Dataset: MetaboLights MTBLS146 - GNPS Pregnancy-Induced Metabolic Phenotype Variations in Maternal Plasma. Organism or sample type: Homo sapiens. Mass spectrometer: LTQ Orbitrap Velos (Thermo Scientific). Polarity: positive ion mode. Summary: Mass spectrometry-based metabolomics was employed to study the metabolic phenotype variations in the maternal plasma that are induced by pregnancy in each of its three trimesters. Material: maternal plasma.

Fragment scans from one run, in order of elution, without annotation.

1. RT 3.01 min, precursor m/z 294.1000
MZ  relative abundance (%)
160.069  100
161.067  59
132.110  18
248.144  9
133.102  8
247.154  7

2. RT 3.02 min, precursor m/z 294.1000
MZ  relative abundance (%)
160.098  100
161.097  69
132.133  17
248.148  11
133.132  9
247.137  6

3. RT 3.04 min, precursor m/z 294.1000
MZ  relative abundance (%)
160.095  100
161.071  76
132.108  19
248.171  13
133.101  11
247.163  7

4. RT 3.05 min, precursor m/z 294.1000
MZ  relative abundance (%)
160.084  100
161.083  77
132.115  19
248.187  12
133.102  11
247.187  7

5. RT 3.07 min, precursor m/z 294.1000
MZ  relative abundance (%)
160.133  100
161.078  41
132.111  17
247.169  8
248.197  7
133.098  5

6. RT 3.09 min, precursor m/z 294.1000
MZ  relative abundance (%)
160.088  100
161.044  53
132.093  15
247.126  8
248.153  7
133.068  6

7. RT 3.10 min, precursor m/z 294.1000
MZ  relative abundance (%)
160.078  100
161.081  47
132.097  17
247.094  8
248.109  8
133.095  7

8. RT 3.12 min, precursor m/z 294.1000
MZ  relative abundance (%)
160.088  100
161.086  49
132.126  18
247.168  9
248.178  8
133.130  7

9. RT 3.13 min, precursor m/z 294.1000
MZ  relative abundance (%)
160.073  100
161.045  80
132.072  19
248.130  11
133.105  9
247.125  6

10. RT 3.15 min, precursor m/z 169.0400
MZ  relative abundance (%)
141.045  100
152.020  32
151.056  10
126.023  8
127.110  6
123.160  3
142.015  3
109.097  2

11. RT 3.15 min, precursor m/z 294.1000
MZ  relative abundance (%)
160.128  100
161.093  61
132.129  17
248.152  9
133.136  8
247.162  7

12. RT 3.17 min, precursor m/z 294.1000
MZ  relative abundance (%)
160.056  100
161.055  43
132.081  16
247.175  8
248.153  7
133.074  6

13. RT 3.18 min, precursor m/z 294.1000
MZ  relative abundance (%)
160.091  100
161.055  68
132.087  18
248.156  11
133.104  9
247.160  8

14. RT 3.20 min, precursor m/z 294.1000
MZ  relative abundance (%)
160.079  100
161.044  78
132.081  19
248.104  11
133.074  9
247.119  7

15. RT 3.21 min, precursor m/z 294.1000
MZ  relative abundance (%)
160.087  100
161.082  65
132.106  18
248.136  10
133.132  8
247.177  6

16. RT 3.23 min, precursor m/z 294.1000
MZ  relative abundance (%)
160.093  100
161.065  74
132.123  19
248.146  11
133.099  10
247.146  7

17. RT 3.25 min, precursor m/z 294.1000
MZ  relative abundance (%)
160.080  100
161.054  73
132.075  17
248.086  11
133.095  9
247.134  7

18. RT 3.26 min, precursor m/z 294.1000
MZ  relative abundance (%)
160.080  100
161.088  74
132.110  17
248.176  11
133.099  9
247.164  7

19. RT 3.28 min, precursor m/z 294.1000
MZ  relative abundance (%)
160.079  100
161.066  50
132.084  17
247.121  9
248.110  8
133.085  7

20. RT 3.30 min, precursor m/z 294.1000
MZ  relative abundance (%)
160.065  100
161.057  42
132.071  17
247.160  8
248.160  7
133.072  6

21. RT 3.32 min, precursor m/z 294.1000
MZ  relative abundance (%)
160.121  100
161.055  68
132.113  16
248.151  11
133.077  9
247.176  8

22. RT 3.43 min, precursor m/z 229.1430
MZ  relative abundance (%)
211.136  100
147.066  40
129.104  36
142.083  20
193.096  11
141.140  5
124.142  3

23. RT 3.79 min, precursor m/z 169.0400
MZ  relative abundance (%)
141.042  100
152.019  31
151.071  16
127.044  11
126.141  9
123.133  7
142.012  6
125.136  5
137.125  3
133.123  2

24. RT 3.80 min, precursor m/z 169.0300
MZ  relative abundance (%)
141.073  100
151.995  32
151.066  19
127.079  11
126.067  8
123.143  7
125.069  6
137.069  5
142.028  4
150.149  3

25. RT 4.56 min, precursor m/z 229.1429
MZ  relative abundance (%)
211.111  100
147.068  43
129.104  36
193.087  13
142.092  8
111.110  7
141.120  6
83.110  5

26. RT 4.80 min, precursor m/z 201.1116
MZ  relative abundance (%)
129.029  100
183.081  95
111.089  28
147.063  7
101.071  3
165.156  3
169.028  3
159.142  2
153.135  2

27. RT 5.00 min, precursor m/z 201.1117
MZ  relative abundance (%)
183.152  100
129.102  96
111.110  29
147.098  6
101.129  4
169.058  3
165.084  2
155.092  2

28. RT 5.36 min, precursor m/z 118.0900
MZ  relative abundance (%)
72.088  100
74.958  12
100.056  11
101.004  7
73.032  3
91.103  3

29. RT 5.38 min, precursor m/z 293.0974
MZ  relative abundance (%)
132.154  100
247.147  67
275.229  7
249.046  7
86.105  4
134.106  4
114.155  4
261.244  2

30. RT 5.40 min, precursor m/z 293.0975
MZ  relative abundance (%)
132.151  100
247.137  64
249.038  7
275.244  7
134.121  3
149.111  3

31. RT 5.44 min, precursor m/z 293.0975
MZ  relative abundance (%)
132.173  100
247.142  64
249.068  8
275.238  7
134.146  3
149.091  3
261.287  2

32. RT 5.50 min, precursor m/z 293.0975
MZ  relative abundance (%)
132.132  100
247.152  68
275.222  7
249.067  7
114.152  3
134.110  3
149.069  3
261.262  3

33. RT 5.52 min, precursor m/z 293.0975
MZ  relative abundance (%)
132.167  100
247.148  64
275.265  8
249.098  8
134.151  4
261.263  2

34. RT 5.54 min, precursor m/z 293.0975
MZ  relative abundance (%)
132.171  100
247.162  64
249.066  9
275.249  7
134.128  4
149.166  2
261.227  2

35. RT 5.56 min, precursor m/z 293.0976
MZ  relative abundance (%)
132.171  100
247.147  63
249.073  8
275.290  7
134.147  4
149.134  2
261.283  2

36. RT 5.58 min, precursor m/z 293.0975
MZ  relative abundance (%)
247.176  100
249.046  14
275.252  11
134.153  4
261.222  4
257.226  2

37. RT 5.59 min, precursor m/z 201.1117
MZ  relative abundance (%)
129.058  100
183.058  99
111.077  29
147.116  8
101.110  5
168.960  4
184.961  4
165.080  3
154.995  2
173.047  2

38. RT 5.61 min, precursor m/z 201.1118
MZ  relative abundance (%)
183.085  100
129.047  98
111.080  29
147.081  6
101.123  5
168.971  4
184.973  3
155.028  3
165.138  2
153.089  2

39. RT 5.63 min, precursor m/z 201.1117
MZ  relative abundance (%)
183.087  100
129.066  99
111.058  30
147.048  7
169.054  6
101.090  4
165.095  3
155.027  3
185.041  2

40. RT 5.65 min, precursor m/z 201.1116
MZ  relative abundance (%)
183.085  100
129.068  93
111.090  27
147.031  8
169.036  4
184.989  2
155.104  2
165.174  2
153.083  2

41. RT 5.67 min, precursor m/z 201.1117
MZ  relative abundance (%)
183.127  100
129.070  98
111.110  29
147.067  7
169.023  5
101.129  4
173.176  3
157.080  2
165.195  2

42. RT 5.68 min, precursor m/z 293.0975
MZ  relative abundance (%)
247.159  100
249.108  12
275.248  11
149.132  5
134.139  5
261.310  4
257.270  2
233.215  2
265.091  2

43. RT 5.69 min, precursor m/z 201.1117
MZ  relative abundance (%)
183.124  100
129.066  98
111.097  29
147.088  7
101.119  4
169.002  4
184.992  3
155.041  3
153.108  2
173.097  2

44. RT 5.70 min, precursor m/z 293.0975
MZ  relative abundance (%)
132.150  100
247.147  67
275.145  9
249.067  8
134.127  4
149.146  3
114.152  3
261.246  2

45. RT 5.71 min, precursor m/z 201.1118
MZ  relative abundance (%)
183.102  100
129.053  97
111.090  32
147.076  8
168.974  4
154.987  3
153.104  2
185.002  2

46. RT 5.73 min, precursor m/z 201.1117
MZ  relative abundance (%)
129.073  100
183.088  98
111.057  27
147.152  6
101.134  4
168.992  4
165.159  3
173.075  2
155.090  2

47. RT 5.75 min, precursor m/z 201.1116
MZ  relative abundance (%)
129.055  100
183.066  93
111.092  27
147.055  8
101.076  4
169.021  4
155.047  3
153.068  2
173.122  2
165.089  2

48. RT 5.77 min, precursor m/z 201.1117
MZ  relative abundance (%)
129.072  100
183.105  99
111.103  31
147.106  7
169.023  5
101.106  4
173.197  3
155.087  2
165.195  2

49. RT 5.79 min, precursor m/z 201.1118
MZ  relative abundance (%)
129.066  100
183.082  100
111.086  26
147.086  7
168.996  5
165.087  3
155.033  2

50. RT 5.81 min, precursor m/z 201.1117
MZ  relative abundance (%)
129.078  100
183.104  97
111.087  29
147.106  8
169.105  4
101.098  4
165.088  3
155.090  3
173.066  2
153.178  2

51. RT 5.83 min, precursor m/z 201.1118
MZ  relative abundance (%)
183.073  100
129.051  100
111.061  27
147.139  7
101.088  5
168.970  4
155.021  3
165.159  2
